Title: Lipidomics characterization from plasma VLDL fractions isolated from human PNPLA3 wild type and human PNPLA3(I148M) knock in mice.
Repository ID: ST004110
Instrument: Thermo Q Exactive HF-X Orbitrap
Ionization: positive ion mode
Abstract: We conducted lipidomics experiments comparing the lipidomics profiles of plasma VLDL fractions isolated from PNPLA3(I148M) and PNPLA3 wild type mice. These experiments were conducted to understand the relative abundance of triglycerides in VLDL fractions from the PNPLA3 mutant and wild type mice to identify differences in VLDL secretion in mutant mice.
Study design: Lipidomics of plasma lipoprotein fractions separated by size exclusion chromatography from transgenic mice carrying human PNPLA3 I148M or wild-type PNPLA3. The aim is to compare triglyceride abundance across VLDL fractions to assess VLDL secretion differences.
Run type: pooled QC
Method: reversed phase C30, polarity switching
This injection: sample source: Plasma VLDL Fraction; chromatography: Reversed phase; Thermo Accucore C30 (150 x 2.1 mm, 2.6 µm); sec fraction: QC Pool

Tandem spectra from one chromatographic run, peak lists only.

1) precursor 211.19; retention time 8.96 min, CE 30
m/z 52.14  76, 53.82  71, 58.58  72, 59.08  68, 63.29  79, 63.32  86, 65.84  74, 65.85  100, 69.27  75, 71.44  74, 71.83  71, 73.63  76, 77.63  73, 92.47  82, 123.45  75, 133.24  73, 198.64  76.

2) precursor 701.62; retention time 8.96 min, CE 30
m/z 54.15  20, 62.91  29, 65.45  25, 65.47  21, 65.47  19, 68.11  22, 68.17  28, 127.94  20, 193.63  23, 222.41  100, 243.05  22, 266.64  23, 276.88  25, 301.49  34, 355.56  24, 418.46  23, 452.14  21, 476.19  22.

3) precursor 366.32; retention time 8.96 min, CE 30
m/z 52.27  47, 52.99  47, 57.91  50, 65.29  48, 65.36  45, 68.01  54, 77.17  54, 77.26  47, 82.81  52, 92.43  47, 95.53  55, 99.79  54, 115.56  49, 116.96  54, 124.99  47, 125.45  45, 131.50  45, 141.46  50, 171.35  55, 177.85  60, 210.96  53, 224.58  100, 357.94  48.

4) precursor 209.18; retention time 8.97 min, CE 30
m/z 52.09  83, 59.15  78, 63.27  96, 68.59  100, 91.07  92, 96.69  81, 107.60  87, 143.56  89.

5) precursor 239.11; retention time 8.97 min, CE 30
m/z 50.97  16, 64.47  17, 65.36  15, 65.50  18, 68.20  22, 71.06  19, 71.13  23, 73.94  15, 75.17  22, 76.85  16, 77.35  19, 77.44  15, 125.55  16, 183.73  17, 208.93  15, 221.70  100.

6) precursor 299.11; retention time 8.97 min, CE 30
m/z 55.53  48, 57.06  41, 63.34  54, 68.60  40, 71.50  48, 71.66  40, 74.21  46, 78.10  41, 78.75  40, 81.20  43, 86.90  41, 99.72  42, 121.56  39, 133.09  43, 137.45  45, 150.02  39, 158.10  48, 174.51  45, 190.63  52, 207.71  44, 223.34  100, 223.35  63, 294.73  44.

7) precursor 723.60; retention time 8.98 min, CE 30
m/z 51.23  14, 56.08  12, 58.33  13, 60.57  16, 65.44  15, 68.14  19, 73.79  16, 74.06  15, 81.79  15, 84.68  13, 96.28  15, 97.33  15, 103.92  12, 132.39  15, 167.48  15, 183.76  16, 188.44  15, 191.85  13, 221.12  100, 301.48  23, 301.50  26, 372.36  14, 471.09  14, 513.73  14, 566.69  17.

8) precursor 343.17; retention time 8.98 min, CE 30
m/z 52.93  36, 53.00  32, 55.63  38, 62.70  32, 62.80  33, 64.18  35, 65.22  36, 65.27  41, 65.35  39, 67.23  31, 69.37  37, 73.83  47, 77.70  34, 92.45  32, 112.60  41, 126.14  34, 128.67  37, 139.84  37, 148.92  34, 181.78  38, 205.20  41, 224.94  100, 284.26  38, 318.04  39.

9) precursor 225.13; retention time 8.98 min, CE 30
m/z 52.23  44, 56.94  41, 58.69  43, 60.96  62, 60.97  55, 62.52  51, 74.51  52, 79.99  43, 90.19  53, 90.52  47, 96.21  53, 96.86  52, 119.17  52, 143.23  58, 224.94  100, 225.13  52.

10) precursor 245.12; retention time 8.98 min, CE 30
m/z 60.38  30, 61.66  30, 62.79  25, 62.80  24, 62.82  23, 65.17  23, 68.05  28, 68.10  28, 76.96  28, 77.18  27, 84.51  26, 91.11  26, 97.17  25, 99.53  30, 102.20  24, 113.14  25, 113.75  29, 128.23  24, 147.22  23, 191.34  29, 207.30  28, 214.92  26, 224.07  100.

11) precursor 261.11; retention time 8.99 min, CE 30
m/z 55.06  47, 56.78  44, 62.78  51, 84.40  56, 84.53  51, 97.90  47, 119.37  54, 125.90  41, 139.36  50, 141.50  45, 225.26  100, 228.82  47, 246.85  47, 257.50  48.

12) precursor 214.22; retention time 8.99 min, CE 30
m/z 50.22  90, 54.45  92, 64.98  79, 65.39  100, 65.54  86, 71.13  88, 76.14  89, 87.90  83, 120.29  95, 121.52  85, 125.89  82.

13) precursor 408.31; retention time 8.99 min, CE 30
m/z 68.57  19, 69.06  25, 71.57  21, 82.26  25, 94.27  21, 105.80  22, 157.91  22, 205.94  23, 221.96  100, 221.97  46, 255.34  24, 301.49  34, 372.32  23.

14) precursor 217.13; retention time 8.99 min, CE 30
m/z 54.05  70, 57.19  74, 61.20  83, 62.76  73, 62.80  72, 65.25  72, 65.36  77, 67.92  100, 67.94  80, 68.04  77, 68.06  91, 68.08  98, 77.25  71, 77.25  82, 81.74  79, 81.95  84, 88.82  75, 107.33  87, 111.30  93, 127.98  90.

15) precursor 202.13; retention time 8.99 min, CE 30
m/z 64.12  88, 65.28  92, 65.38  84, 65.47  100, 80.92  82, 88.39  97, 106.80  79, 120.56  84, 123.36  85, 153.41  80, 186.49  84.

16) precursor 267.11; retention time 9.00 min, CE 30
m/z 53.58  36, 54.40  37, 55.35  36, 61.83  42, 63.67  39, 68.06  40, 68.07  45, 80.66  43, 131.15  48, 135.23  38, 135.67  37, 224.79  100, 224.81  45, 234.80  40.

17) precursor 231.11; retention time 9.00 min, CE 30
m/z 54.79  26, 62.27  26, 65.13  25, 65.33  25, 65.43  28, 70.85  28, 91.07  25, 92.56  29, 94.65  25, 100.86  27, 106.32  26, 132.41  29, 145.55  27, 149.56  25, 159.57  24, 160.13  27, 160.24  26, 163.95  29, 182.62  24, 186.15  28, 223.86  100.

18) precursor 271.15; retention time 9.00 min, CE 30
m/z 50.28  34, 52.43  37, 54.63  34, 62.73  41, 62.81  43, 65.24  39, 73.78  48, 73.97  47, 98.53  38, 224.86  100.

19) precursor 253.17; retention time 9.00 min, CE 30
m/z 50.08  28, 58.71  29, 65.97  31, 66.00  36, 77.85  28, 88.68  35, 93.24  29, 181.92  35, 224.24  100.

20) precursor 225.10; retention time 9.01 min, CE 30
m/z 57.95  45, 59.89  44, 60.21  39, 64.73  43, 64.95  45, 65.00  49, 76.88  62, 84.04  46, 89.32  46, 91.49  41, 100.67  44, 102.59  50, 123.54  43, 157.80  57, 225.35  100.

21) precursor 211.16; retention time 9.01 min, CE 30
m/z 52.35  81, 60.27  83, 61.22  82, 62.47  92, 65.01  82, 65.55  86, 67.73  96, 76.98  80, 100.90  94, 106.16  100, 113.00  87, 114.94  100, 117.10  93, 120.82  87, 208.39  80.

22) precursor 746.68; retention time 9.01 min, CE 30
m/z 73.80  28, 75.91  20, 88.22  21, 115.90  22, 131.50  26, 164.41  21, 169.08  20, 169.20  22, 213.58  21, 221.83  100, 221.85  42, 222.64  22, 265.30  23, 288.14  21, 301.49  36, 515.48  27.

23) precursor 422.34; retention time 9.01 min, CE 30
m/z 50.74  23, 60.85  25, 61.81  24, 63.26  30, 63.31  28, 64.98  27, 65.54  24, 65.69  32, 65.82  22, 85.43  28, 90.02  23, 96.78  25, 146.85  22, 163.53  22, 221.82  46, 221.83  100, 221.85  23, 296.52  24, 405.77  24.

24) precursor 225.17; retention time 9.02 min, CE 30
m/z 52.74  36, 55.99  33, 60.32  31, 62.64  33, 63.17  32, 65.71  27, 65.88  32, 84.28  29, 92.03  34, 125.30  34, 149.02  30, 158.25  30, 164.78  31, 170.11  33, 188.01  31, 222.60  50, 222.62  100.

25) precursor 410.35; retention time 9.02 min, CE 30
m/z 53.67  13, 60.47  13, 62.72  14, 62.89  15, 68.06  14, 68.14  12, 71.00  15, 71.08  16, 73.99  14, 74.02  15, 77.31  16, 82.92  13, 84.47  15, 93.68  13, 97.02  11, 101.30  13, 105.65  13, 115.27  13, 134.23  13, 160.00  13, 187.14  15, 194.39  15, 205.72  12, 206.93  13, 221.31  100, 248.22  19, 301.49  29.

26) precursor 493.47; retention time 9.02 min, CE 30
m/z 53.87  35, 56.21  41, 60.46  37, 68.09  45, 68.10  36, 69.50  39, 70.94  40, 70.96  49, 77.05  38, 77.27  44, 103.26  33, 175.88  41, 179.95  45, 184.68  39, 222.13  97, 222.15  100, 302.58  36, 458.65  41, 466.73  39.

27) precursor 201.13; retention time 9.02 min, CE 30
m/z 51.12  70, 59.63  84, 62.02  96, 62.96  81, 63.03  97, 68.19  99, 68.20  95, 68.25  88, 77.40  81, 78.12  100, 92.58  80, 121.36  90, 151.26  81, 182.34  85.

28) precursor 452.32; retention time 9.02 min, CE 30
m/z 62.87  15, 65.38  13, 65.40  10, 65.52  13, 68.24  14, 68.28  12, 98.11  12, 109.54  13, 119.53  13, 158.56  13, 197.97  15, 221.14  100, 223.08  14, 231.69  12, 301.49  28, 307.01  14, 427.37  14.

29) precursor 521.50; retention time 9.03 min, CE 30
m/z 51.16  32, 60.05  30, 62.77  29, 62.78  28, 62.79  39, 63.94  28, 65.36  31, 70.97  35, 70.98  31, 77.14  37, 78.32  32, 78.70  28, 92.62  30, 108.67  30, 135.96  28, 149.78  28, 168.55  34, 168.97  30, 175.23  33, 269.15  33, 301.48  100, 301.50  35, 380.55  30, 408.96  33, 510.26  32.

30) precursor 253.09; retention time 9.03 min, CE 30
m/z 55.33  22, 56.15  22, 56.90  25, 59.10  24, 60.55  30, 62.84  23, 64.17  21, 65.44  26, 65.44  27, 66.84  22, 68.14  25, 68.22  25, 71.01  26, 89.18  29, 93.44  23, 99.99  25, 131.27  26, 184.69  25, 186.04  25, 192.74  24, 222.10  100.
